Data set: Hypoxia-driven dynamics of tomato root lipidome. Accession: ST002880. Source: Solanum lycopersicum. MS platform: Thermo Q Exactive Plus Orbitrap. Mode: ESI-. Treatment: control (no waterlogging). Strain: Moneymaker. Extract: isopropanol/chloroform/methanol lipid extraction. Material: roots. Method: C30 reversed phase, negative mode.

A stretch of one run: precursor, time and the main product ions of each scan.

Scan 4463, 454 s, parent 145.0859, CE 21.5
70.9952, 4% / 83.0487, 4% / 99.9243, 6% / 100.9322, 70% / 101.0595, 4% / 101.9322, 5% / 115.9193, 100% / 116.9194, 9% / 116.9273, 5%

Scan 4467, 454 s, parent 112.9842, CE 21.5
68.9942, 100% / 112.9842, 10%

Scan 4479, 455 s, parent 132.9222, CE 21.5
100.9321, 9% / 115.9193, 100% / 116.9195, 5% / 132.9222, 19%

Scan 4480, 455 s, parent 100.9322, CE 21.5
99.9244, 31% / 100.9016, 1% / 100.9246, 31% / 100.9321, 100% / 100.9663, 1%

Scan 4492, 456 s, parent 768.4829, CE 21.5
117.0329, 8% / 145.9972, 8% / 177.0709, 8% / 189.0527, 8% / 209.1177, 19% / 214.7503, 8% / 279.2330, 100% / 291.1984, 16% / 309.2068, 32% / 445.2622, 10% / 768.4828, 78%

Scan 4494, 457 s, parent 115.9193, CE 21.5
99.9243, 11% / 115.9193, 100%

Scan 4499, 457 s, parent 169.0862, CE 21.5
71.0486, 9% / 85.0075, 4% / 111.9399, 4% / 125.0593, 8% / 125.0958, 100% / 169.0860, 40%

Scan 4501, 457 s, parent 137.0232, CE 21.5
93.0332, 86% / 137.0232, 100%

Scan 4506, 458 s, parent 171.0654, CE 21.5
57.9904, 9% / 71.0314, 33% / 89.8692, 7% / 111.0798, 8% / 127.0754, 100% / 127.1116, 12% / 171.0651, 35%

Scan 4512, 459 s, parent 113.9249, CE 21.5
68.9942, 33% / 69.9976, 32% / 97.9298, 12% / 113.9249, 100%

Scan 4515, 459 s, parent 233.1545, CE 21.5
81.0994, 1% / 83.0485, 2% / 97.0644, 1% / 115.8545, 1% / 159.0653, 1% / 188.9418, 1% / 212.9430, 1% / 233.1542, 100%

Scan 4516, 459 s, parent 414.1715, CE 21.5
57.0405, 9% / 90.0483, 7% / 99.9243, 39% / 100.9321, 15% / 115.9196, 26% / 119.9056, 9% / 144.9220, 35% / 184.9159, 9% / 202.0738, 10% / 305.1111, 10% / 369.1735, 100%

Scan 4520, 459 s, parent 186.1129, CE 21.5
125.0959, 63% / 139.8881, 4% / 141.9041, 6% / 142.8968, 6% / 150.1474, 3% / 158.8919, 10% / 179.1068, 3% / 186.1126, 100%

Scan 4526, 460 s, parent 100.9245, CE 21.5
57.0332, 2% / 100.9246, 100%

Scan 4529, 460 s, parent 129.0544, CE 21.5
84.9837, 20% / 85.0279, 45% / 99.9240, 100% / 110.1445, 19% / 129.0542, 31%

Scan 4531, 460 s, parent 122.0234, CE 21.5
76.0473, 5% / 94.0284, 37% / 122.0235, 100%

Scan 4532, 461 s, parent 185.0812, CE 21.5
112.9636, 6% / 113.0960, 7% / 123.0803, 12% / 125.0956, 28% / 138.8888, 10% / 139.8881, 8% / 140.8989, 36% / 141.0535, 6% / 141.0909, 100% / 143.0686, 7% / 156.8936, 66% / 167.0706, 9% / 185.0807, 71%

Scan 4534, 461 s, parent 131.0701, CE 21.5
85.0642, 15% / 87.0435, 20% / 98.9373, 5% / 99.9244, 47% / 113.9249, 100% / 121.9939, 6% / 131.0701, 22%

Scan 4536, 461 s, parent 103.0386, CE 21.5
57.0331, 34% / 59.0487, 8% / 69.0880, 18% / 69.0921, 100% / 100.9244, 37% / 103.0385, 33%

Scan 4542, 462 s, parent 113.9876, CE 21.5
68.9942, 100% / 69.9976, 83% / 97.9299, 34% / 113.9877, 16%

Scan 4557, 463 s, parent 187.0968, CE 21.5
59.0123, 2% / 75.0457, 2% / 98.9379, 2% / 113.9247, 4% / 120.9400, 1% / 125.0594, 2% / 125.0959, 46% / 142.8970, 5% / 143.1068, 3% / 143.8979, 8% / 158.8921, 11% / 159.8928, 10% / 187.0968, 100%

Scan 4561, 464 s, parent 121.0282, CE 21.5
94.0285, 5% / 121.0282, 100%

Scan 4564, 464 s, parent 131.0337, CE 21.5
70.9087, 34% / 85.0643, 14% / 87.0436, 38% / 99.9240, 29% / 108.1272, 6% / 113.9248, 100% / 131.0336, 17%

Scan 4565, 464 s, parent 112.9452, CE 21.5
68.9942, 100%

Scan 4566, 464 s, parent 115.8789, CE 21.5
71.0120, 8% / 99.9243, 100% / 115.8795, 6%

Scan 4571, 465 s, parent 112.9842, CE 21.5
68.9942, 100% / 112.9843, 9%

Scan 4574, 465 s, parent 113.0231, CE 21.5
68.9942, 100%

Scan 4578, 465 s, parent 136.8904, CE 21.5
71.0630, 11% / 93.0331, 14% / 136.8906, 100%

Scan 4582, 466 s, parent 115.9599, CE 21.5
99.9243, 100% / 115.9617, 5%

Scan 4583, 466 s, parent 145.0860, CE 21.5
83.0485, 3% / 99.9243, 8% / 100.9322, 74% / 101.0593, 3% / 101.9324, 6% / 115.9194, 100% / 116.9193, 10% / 116.9272, 5%

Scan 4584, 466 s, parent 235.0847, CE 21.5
63.9692, 29% / 75.8975, 31% / 90.9321, 44% / 102.9323, 34% / 103.9188, 76% / 124.9649, 29% / 145.0159, 100% / 146.9584, 48% / 162.9762, 35% / 170.1751, 35% / 173.0110, 51% / 190.9286, 44%

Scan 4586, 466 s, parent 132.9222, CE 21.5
100.9322, 8% / 115.9193, 100% / 116.9195, 4% / 132.9221, 19%

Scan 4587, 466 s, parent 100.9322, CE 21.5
99.9243, 30% / 100.9022, 1% / 100.9246, 31% / 100.9321, 100% / 100.9656, 1%

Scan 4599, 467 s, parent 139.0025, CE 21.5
55.0155, 21% / 68.9916, 19% / 73.0550, 21% / 96.0389, 30% / 100.9589, 24% / 102.0375, 25% / 111.0074, 83% / 139.0029, 100%

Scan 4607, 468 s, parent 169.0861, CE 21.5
60.0170, 3% / 71.0486, 8% / 76.0527, 4% / 97.0645, 8% / 125.0592, 9% / 125.0959, 100% / 126.0990, 6% / 130.1573, 4% / 169.0860, 40%

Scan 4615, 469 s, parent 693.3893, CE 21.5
77.0454, 5% / 115.9195, 6% / 158.9741, 5% / 252.3108, 5% / 693.3876, 100%

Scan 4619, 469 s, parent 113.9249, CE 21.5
68.9942, 29% / 69.9976, 27% / 97.9298, 9% / 113.9249, 100%

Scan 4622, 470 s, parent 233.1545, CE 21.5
83.0488, 2% / 97.0644, 1% / 233.1542, 100%

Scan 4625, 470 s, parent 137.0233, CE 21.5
75.0129, 12% / 82.0518, 12% / 84.0304, 12% / 93.0332, 86% / 94.8840, 13% / 137.0235, 100%

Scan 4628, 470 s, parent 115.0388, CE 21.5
68.9943, 10% / 97.9299, 10% / 99.9244, 100%
